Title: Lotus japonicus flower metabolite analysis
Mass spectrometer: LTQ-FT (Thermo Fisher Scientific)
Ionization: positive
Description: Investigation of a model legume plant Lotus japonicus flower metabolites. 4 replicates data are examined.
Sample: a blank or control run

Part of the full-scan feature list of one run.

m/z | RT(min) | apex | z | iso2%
328.232 | 27.14 | 1.2e5 | - | -
284.199 | 27.16 | 3.4e5 | - | -
271.189 | 27.16 | 2.5e5 | - | -
266.233 | 27.19 | 9.9e4 | - | -
328.234 | 27.20 | 1.4e5 | - | -
284.207 | 27.27 | 7.8e4 | - | -
294.264 | 27.30 | 1.4e5 | - | -
266.232 | 27.32 | 9.1e4 | - | -
271.187 | 27.33 | 2.1e5 | 1 | -
239.150 | 27.35 | 7.8e4 | - | -
328.230 | 27.36 | 1.5e5 | - | -
207.161 | 27.39 | 1.6e5 | - | -
240.180 | 27.41 | 2.3e5 | - | -
252.217 | 27.41 | 1.1e5 | - | -
284.207 | 27.43 | 7.8e4 | - | -
284.201 | 27.49 | 2.7e5 | - | -
217.105 | 27.53 | 1.2e5 | - | -
294.264 | 27.54 | 1.4e5 | - | -
252.218 | 27.57 | 9.4e4 | - | -
240.182 | 27.61 | 1.5e5 | - | -
266.232 | 27.66 | 8.6e4 | - | -
239.149 | 27.71 | 8.8e4 | - | -
294.264 | 27.76 | 1.4e5 | - | -
261.132 | 27.77 | 1.4e5 | - | -
328.232 | 27.77 | 1.3e5 | - | -
284.205 | 27.80 | 2.5e5 | - | -
207.159 | 27.90 | 1.4e5 | - | -
284.207 | 27.99 | 2.7e5 | - | -
294.264 | 28.05 | 1.5e5 | - | -
284.207 | 28.08 | 3.2e5 | 1 | -
266.233 | 28.13 | 9.2e4 | - | -
271.190 | 28.16 | 2.4e5 | - | -
266.232 | 28.21 | 8.6e4 | - | -
256.177 | 28.24 | 2.7e5 | - | -
240.181 | 28.26 | 1.7e5 | - | -
266.233 | 28.34 | 9.2e4 | - | -
294.264 | 28.46 | 1.4e5 | - | -
344.228 | 28.48 | 1.0e5 | - | -
266.232 | 28.54 | 8.8e4 | - | -
328.232 | 28.55 | 1.6e5 | - | -
261.133 | 28.55 | 1.2e5 | - | -
271.190 | 28.57 | 3.4e5 | - | -
207.161 | 28.57 | 1.6e5 | - | -
294.264 | 28.65 | 1.5e5 | - | -
266.232 | 28.65 | 8.9e4 | - | -
266.233 | 28.76 | 9.1e4 | - | -
300.201 | 28.79 | 2.4e5 | - | -
271.186 | 28.82 | 2.2e5 | - | -
252.217 | 28.87 | 2.3e5 | - | -
217.106 | 28.88 | 1.8e5 | - | -
252.215 | 28.92 | 2.6e5 | - | -
284.207 | 28.98 | 3.1e5 | - | -
239.150 | 29.01 | 8.5e4 | - | -
239.149 | 29.09 | 9.1e4 | - | -
207.157 | 29.17 | 1.7e5 | - | -
328.233 | 29.18 | 7.6e4 | - | -
344.227 | 29.20 | 1.1e5 | - | -
294.264 | 29.25 | 2.2e5 | - | -
328.233 | 29.29 | 9.5e4 | - | -
284.208 | 29.35 | 4.6e5 | - | -
240.179 | 29.37 | 3.3e5 | - | -
207.158 | 29.39 | 1.3e5 | - | -
294.264 | 29.47 | 2.2e5 | - | -
295.267 | 29.51 | 7.4e4 | - | -
284.207 | 29.53 | 4.4e5 | - | -
372.259 | 29.54 | 8.2e4 | - | -
294.264 | 29.56 | 2.0e5 | - | -
207.160 | 29.65 | 1.4e5 | - | -
271.188 | 29.75 | 2.1e5 | - | -
294.264 | 29.78 | 1.8e5 | - | -
240.179 | 29.83 | 2.5e5 | - | -
207.162 | 29.84 | 1.4e5 | - | -
284.208 | 29.87 | 3.9e5 | - | -
344.228 | 29.92 | 9.1e4 | - | -
328.229 | 29.97 | 2.3e5 | - | -
252.217 | 30.03 | 1.5e5 | - | -
266.233 | 30.05 | 7.8e4 | - | -
294.264 | 30.10 | 1.7e5 | - | -
328.234 | 30.12 | 1.9e5 | - | -
271.190 | 30.16 | 1.6e5 | - | -
284.202 | 30.17 | 3.6e5 | - | -
300.203 | 30.17 | 2.0e5 | 1 | -
217.107 | 30.22 | 1.1e5 | - | -
239.149 | 30.22 | 8.6e4 | - | -
284.208 | 30.27 | 3.8e5 | - | -
217.106 | 30.28 | 1.2e5 | - | -
305.159 | 30.36 | 8.8e4 | - | -
284.207 | 30.39 | 3.4e5 | - | -
207.157 | 30.41 | 1.6e5 | - | -
344.229 | 30.45 | 1.4e5 | - | -
240.182 | 30.49 | 1.6e5 | - | -
294.264 | 30.60 | 1.4e5 | - | -
266.232 | 30.63 | 7.6e4 | - | -
294.264 | 30.65 | 1.5e5 | - | -
266.232 | 30.71 | 7.4e4 | - | -
328.232 | 30.72 | 1.8e5 | - | -
266.232 | 30.79 | 7.7e4 | - | -
284.203 | 30.81 | 3.7e5 | - | -
284.208 | 30.86 | 2.9e5 | - | -
284.202 | 30.88 | 2.9e5 | - | -
252.214 | 30.92 | 1.2e5 | - | -
266.233 | 30.94 | 8.0e4 | - | -
294.264 | 31.02 | 1.5e5 | - | -
266.233 | 31.05 | 7.7e4 | - | -
266.232 | 31.16 | 7.5e4 | - | -
284.205 | 31.21 | 3.4e5 | 1 | -
328.232 | 31.25 | 1.2e5 | - | -
344.229 | 31.25 | 1.1e5 | - | -
239.149 | 31.29 | 8.0e4 | - | -
294.264 | 31.30 | 1.4e5 | - | -
266.233 | 31.34 | 7.9e4 | 1 | -
294.264 | 31.37 | 1.3e5 | - | -
240.179 | 31.44 | 1.8e5 | - | -
284.207 | 31.49 | 2.8e5 | - | -
261.131 | 31.49 | 1.1e5 | - | -
240.182 | 31.59 | 2.2e5 | - | -
328.234 | 31.59 | 1.6e5 | - | -
294.264 | 31.62 | 1.5e5 | - | -
284.207 | 31.63 | 7.8e4 | - | -
266.232 | 31.70 | 7.6e4 | - | -
294.264 | 31.75 | 1.4e5 | - | -
284.204 | 31.77 | 3.2e5 | - | -
266.232 | 31.81 | 7.8e4 | - | -
284.207 | 31.90 | 8.6e4 | - | -
294.264 | 31.95 | 2.1e5 | - | -
344.230 | 31.96 | 1.0e5 | - | -
207.158 | 31.98 | 1.2e5 | - | -
284.207 | 31.98 | 1.0e5 | - | -
256.176 | 31.99 | 1.3e5 | - | -
284.204 | 32.06 | 4.6e5 | - | -
300.203 | 32.07 | 1.2e5 | - | -
294.264 | 32.08 | 2.5e5 | - | -
284.207 | 32.09 | 1.0e5 | - | -
207.162 | 32.26 | 1.0e5 | - | -
284.207 | 32.28 | 1.2e5 | - | -
240.178 | 32.33 | 2.7e5 | - | -
328.227 | 32.33 | 2.2e5 | - | -
344.229 | 32.37 | 9.5e4 | - | -
284.207 | 32.42 | 1.0e5 | - | -
328.233 | 32.48 | 2.6e5 | - | -
284.207 | 32.50 | 1.1e5 | - | -
300.203 | 32.53 | 8.4e4 | - | -
294.264 | 32.53 | 2.5e5 | - | -
284.206 | 32.59 | 4.4e5 | - | -
240.180 | 32.67 | 2.5e5 | - | -
300.200 | 32.72 | 8.9e4 | - | -
249.206 | 32.75 | 2.2e5 | - | -
372.259 | 32.91 | 8.9e4 | - | -
372.251 | 32.96 | 1.0e5 | - | -
240.179 | 33.01 | 3.0e5 | - | -
284.207 | 33.02 | 4.6e5 | - | -
284.207 | 33.07 | 1.1e5 | - | -
285.209 | 33.12 | 7.5e4 | - | -
294.264 | 33.13 | 2.4e5 | - | -
284.207 | 33.16 | 5.1e5 | - | -
300.201 | 33.18 | 8.1e4 | - | -
224.186 | 33.27 | 9.8e4 | - | -
240.179 | 33.42 | 3.2e5 | - | -
240.180 | 33.45 | 2.9e5 | - | -
240.179 | 33.46 | 2.7e5 | - | -
224.188 | 33.53 | 1.2e5 | - | -
294.264 | 33.55 | 2.2e5 | 1 | -
284.207 | 33.56 | 4.0e5 | - | -
252.215 | 33.58 | 1.8e5 | - | -
207.158 | 33.58 | 1.0e5 | - | -
328.227 | 33.59 | 3.3e5 | - | -
284.200 | 33.62 | 4.5e5 | - | -
252.217 | 33.62 | 1.8e5 | - | -
344.227 | 33.64 | 8.6e4 | - | -
294.264 | 33.64 | 2.2e5 | - | -
294.264 | 33.69 | 2.3e5 | - | -
284.207 | 33.72 | 1.0e5 | - | -
372.256 | 33.73 | 7.5e4 | - | -
284.202 | 33.78 | 4.4e5 | - | -
240.180 | 33.86 | 2.4e5 | - | -
294.264 | 33.99 | 2.3e5 | - | -
328.234 | 34.00 | 2.3e5 | - | -
328.229 | 34.08 | 2.6e5 | - | -
284.207 | 34.08 | 1.1e5 | - | -
284.203 | 34.11 | 4.3e5 | - | -
294.264 | 34.12 | 2.0e5 | - | -
284.207 | 34.13 | 1.0e5 | - | -
284.207 | 34.20 | 9.8e4 | - | -
294.264 | 34.21 | 2.1e5 | - | -
207.157 | 34.26 | 1.2e5 | - | -
271.190 | 34.29 | 9.3e4 | - | -
328.226 | 34.30 | 2.8e5 | - | -
284.207 | 34.39 | 1.1e5 | - | -
284.203 | 34.40 | 4.5e5 | - | -
240.179 | 34.43 | 2.5e5 | - | -
344.226 | 34.54 | 8.8e4 | - | -
284.205 | 34.56 | 4.4e5 | - | -
328.228 | 34.56 | 2.4e5 | - | -
271.188 | 34.56 | 1.2e5 | - | -
256.177 | 34.57 | 7.9e4 | - | -
294.264 | 34.61 | 2.1e5 | - | -
284.207 | 34.66 | 9.8e4 | - | -
284.203 | 34.69 | 4.5e5 | - | -
240.181 | 34.70 | 2.3e5 | - | -
294.264 | 34.83 | 2.0e5 | - | -
328.226 | 34.84 | 2.0e5 | - | -
207.159 | 35.00 | 1.1e5 | - | -
300.203 | 35.05 | 8.2e4 | - | -
207.161 | 35.10 | 1.2e5 | - | -
294.264 | 35.10 | 2.0e5 | - | -
294.264 | 35.16 | 2.0e5 | - | -
271.186 | 35.19 | 1.4e5 | - | -
252.218 | 35.29 | 1.4e5 | 1 | -
284.207 | 35.34 | 3.9e5 | 1 | -
240.182 | 35.34 | 2.6e5 | - | -
284.201 | 35.41 | 3.8e5 | - | -
328.228 | 35.43 | 1.8e5 | - | -
294.264 | 35.45 | 1.9e5 | - | -
271.190 | 35.57 | 1.5e5 | - | -
284.204 | 35.59 | 3.8e5 | - | -
240.180 | 35.59 | 2.6e5 | - | -
284.202 | 35.65 | 3.4e5 | - | -
328.227 | 35.67 | 2.2e5 | - | -
240.182 | 35.78 | 2.3e5 | - | -
284.207 | 35.80 | 9.4e4 | - | -
207.157 | 35.81 | 1.2e5 | - | -
294.264 | 35.83 | 1.7e5 | - | -
284.207 | 35.86 | 8.7e4 | - | -
300.201 | 35.91 | 9.5e4 | - | -
294.264 | 35.91 | 1.7e5 | - | -
344.227 | 35.92 | 8.4e4 | - | -
261.130 | 35.94 | 7.9e4 | - | -
328.227 | 36.00 | 2.4e5 | - | -
294.264 | 36.02 | 1.7e5 | - | -
284.207 | 36.02 | 8.8e4 | - | -
294.264 | 36.12 | 1.7e5 | 1 | -
217.105 | 36.22 | 1.0e5 | - | -
284.207 | 36.23 | 8.7e4 | - | -
294.264 | 36.24 | 1.7e5 | - | -
240.182 | 36.26 | 2.3e5 | - | -
284.207 | 36.29 | 8.4e4 | - | -
256.177 | 36.38 | 8.8e4 | - | -
328.233 | 36.41 | 2.3e5 | - | -
284.207 | 36.42 | 8.0e4 | - | -
284.202 | 36.43 | 3.4e5 | - | -
261.132 | 36.43 | 8.7e4 | - | -
240.181 | 36.45 | 1.8e5 | - | -
294.264 | 36.50 | 1.7e5 | - | -
217.103 | 36.51 | 9.0e4 | - | -
284.207 | 36.53 | 8.3e4 | - | -
284.204 | 36.57 | 3.1e5 | - | -
294.264 | 36.59 | 1.7e5 | - | -
328.230 | 36.62 | 1.8e5 | - | -
207.158 | 36.65 | 1.2e5 | - | -
284.208 | 36.68 | 3.4e5 | - | -
294.264 | 36.77 | 2.1e5 | 1 | -
284.203 | 36.78 | 3.6e5 | - | -
271.190 | 36.88 | 1.4e5 | - | -
300.203 | 36.96 | 7.8e4 | - | -
284.207 | 37.01 | 8.4e4 | - | -
240.179 | 37.05 | 1.9e5 | - | -
284.201 | 37.15 | 3.1e5 | - | -
328.229 | 37.15 | 1.8e5 | 1 | -
294.264 | 37.15 | 1.6e5 | 1 | -
271.187 | 37.16 | 1.7e5 | - | -
284.205 | 37.23 | 3.6e5 | - | -
344.224 | 37.23 | 7.8e4 | - | -
284.208 | 37.31 | 3.4e5 | - | -
328.230 | 37.39 | 1.8e5 | - | -
207.162 | 37.42 | 1.1e5 | - | -
294.264 | 37.55 | 1.6e5 | - | -
328.234 | 37.61 | 2.1e5 | - | -
284.208 | 37.64 | 3.2e5 | - | -
328.227 | 37.66 | 2.0e5 | - | -
300.200 | 37.69 | 1.1e5 | - | -
294.264 | 37.82 | 1.5e5 | - | -
328.226 | 37.85 | 1.8e5 | - | -
300.201 | 37.88 | 1.1e5 | - | -
284.207 | 37.88 | 7.8e4 | - | -
372.250 | 37.91 | 7.7e4 | - | -
328.233 | 37.94 | 1.4e5 | - | -
240.182 | 37.97 | 2.0e5 | - | -
207.160 | 37.97 | 1.3e5 | - | -
284.207 | 37.99 | 7.5e4 | - | -
284.203 | 38.00 | 2.7e5 | - | -
240.182 | 38.05 | 1.4e5 | - | -
284.201 | 38.13 | 2.7e5 | - | -
284.202 | 38.18 | 2.7e5 | - | -
207.157 | 38.19 | 9.7e4 | - | -
284.186 | 38.21 | 3.5e5 | - | -
284.207 | 38.28 | 7.7e4 | - | -
284.203 | 38.32 | 2.8e5 | - | -
240.181 | 38.32 | 1.3e5 | - | -
207.157 | 38.47 | 1.1e5 | - | -
261.133 | 38.48 | 1.0e5 | - | -
284.207 | 38.58 | 7.4e4 | - | -
294.264 | 38.61 | 1.5e5 | 1 | -
284.206 | 38.69 | 3.5e5 | 1 | -
217.106 | 38.83 | 1.4e5 | - | -
294.264 | 38.85 | 1.4e5 | - | -
224.185 | 38.87 | 1.2e5 | - | -
284.202 | 38.88 | 2.9e5 | - | -
294.264 | 38.90 | 1.3e5 | - | -
344.229 | 38.95 | 8.9e4 | 1 | -
240.180 | 38.96 | 1.6e5 | - | -
294.264 | 39.01 | 1.3e5 | - | -
284.208 | 39.10 | 3.1e5 | - | -
240.181 | 39.14 | 1.4e5 | - | -
207.157 | 39.20 | 1.1e5 | - | -
294.264 | 39.27 | 1.2e5 | 1 | -
284.200 | 39.33 | 2.6e5 | - | -
207.158 | 39.33 | 1.2e5 | - | -
294.264 | 39.35 | 1.2e5 | - | -
305.159 | 39.36 | 8.3e4 | - | -
252.216 | 39.41 | 9.3e4 | - | -
284.206 | 39.42 | 2.5e5 | - | -
240.181 | 39.47 | 1.5e5 | - | -
294.264 | 39.49 | 1.2e5 | - | -
328.234 | 39.52 | 1.8e5 | - | -
300.203 | 39.57 | 1.3e5 | - | -
271.189 | 39.62 | 2.8e5 | - | -
344.229 | 39.63 | 9.7e4 | - | -
207.161 | 39.71 | 1.0e5 | - | -
207.158 | 39.82 | 1.0e5 | - | -
252.216 | 39.87 | 9.2e4 | - | -
294.264 | 39.94 | 1.3e5 | 1 | -
284.201 | 39.97 | 2.7e5 | - | -
294.264 | 39.98 | 1.3e5 | - | -
328.227 | 40.00 | 1.2e5 | - | -
271.189 | 40.08 | 2.7e5 | - | -
240.181 | 40.11 | 1.2e5 | - | -
271.188 | 40.12 | 3.3e5 | - | -
284.205 | 40.12 | 2.2e5 | - | -
256.178 | 40.12 | 1.3e5 | - | -
294.264 | 40.13 | 1.5e5 | - | -
344.226 | 40.17 | 1.0e5 | - | -
294.264 | 40.24 | 1.4e5 | - | -
328.230 | 40.32 | 1.5e5 | - | -
294.264 | 40.38 | 1.4e5 | - | -
266.232 | 40.46 | 1.0e5 | - | -
294.264 | 40.48 | 2.1e5 | - | -
249.206 | 40.51 | 8.7e4 | - | -
266.232 | 40.62 | 1.6e5 | - | -
256.174 | 40.65 | 9.3e4 | - | -
271.190 | 40.66 | 1.0e6 | 1 | -
284.207 | 40.66 | 1.7e5 | 1 | -
217.107 | 40.66 | 1.5e5 | - | -
249.206 | 40.66 | 1.1e5 | - | -
266.232 | 40.68 | 1.6e5 | 1 | -
294.264 | 40.69 | 2.7e5 | - | -
249.206 | 40.73 | 1.1e5 | 1 | -
300.200 | 40.76 | 9.9e4 | - | -
294.264 | 40.76 | 2.5e5 | - | -
300.200 | 40.83 | 1.2e5 | - | -
266.233 | 40.84 | 1.2e5 | - | -
305.157 | 40.85 | 1.2e5 | - | -
271.185 | 40.88 | 4.9e5 | - | -
344.228 | 40.96 | 9.2e4 | - | -
305.157 | 41.16 | 9.4e4 | - | -
294.264 | 41.18 | 1.3e5 | - | -
284.207 | 41.24 | 2.0e5 | - | -
271.184 | 41.26 | 4.0e5 | - | -
207.159 | 41.55 | 1.2e5 | - | -
328.225 | 41.59 | 9.8e4 | - | -
271.182 | 41.62 | 3.9e5 | - | -
217.105 | 41.72 | 1.8e5 | - | -
305.155 | 41.86 | 9.8e4 | - | -
217.107 | 41.88 | 1.8e5 | - | -
207.159 | 41.96 | 1.0e5 | - | -
217.104 | 42.02 | 1.8e5 | - | -
294.264 | 42.02 | 1.1e5 | - | -
284.207 | 42.09 | 1.9e5 | - | -
328.201 | 42.09 | 1.1e5 | - | -
217.106 | 42.24 | 2.2e5 | - | -
344.226 | 42.26 | 9.3e4 | - | -
271.189 | 42.32 | 4.4e5 | - | -
300.202 | 42.37 | 1.2e5 | - | -
271.187 | 42.40 | 4.0e5 | 1 | -
328.233 | 42.48 | 1.0e5 | 1 | -
240.181 | 42.51 | 7.4e4 | - | -
300.204 | 42.63 | 1.4e5 | - | -
207.161 | 42.66 | 1.0e5 | - | -
207.158 | 42.71 | 9.7e4 | - | -
305.157 | 42.77 | 1.2e5 | - | -
294.264 | 42.82 | 1.0e5 | - | -
284.208 | 42.83 | 1.5e5 | - | -
207.158 | 42.85 | 9.7e4 | - | -
271.188 | 42.87 | 5.0e5 | - | -
261.130 | 42.87 | 2.3e5 | - | -
256.177 | 42.96 | 1.3e5 | - | -
294.264 | 43.03 | 9.8e4 | - | -
284.206 | 43.14 | 2.0e5 | - | -
271.189 | 43.17 | 3.9e5 | 1 | -
229.142 | 43.19 | 7.8e4 | - | -
207.160 | 43.30 | 9.6e4 | - | -
256.173 | 43.36 | 1.2e5 | - | -
328.232 | 43.38 | 9.3e4 | - | -
305.159 | 43.39 | 1.3e5 | - | -
207.160 | 43.46 | 1.1e5 | - | -
294.264 | 43.49 | 8.7e4 | - | -
217.106 | 43.52 | 1.5e5 | - | -
284.204 | 43.57 | 1.9e5 | - | -
284.207 | 43.66 | 1.7e5 | - | -
207.159 | 43.71 | 1.0e5 | - | -
294.264 | 43.78 | 8.5e4 | - | -
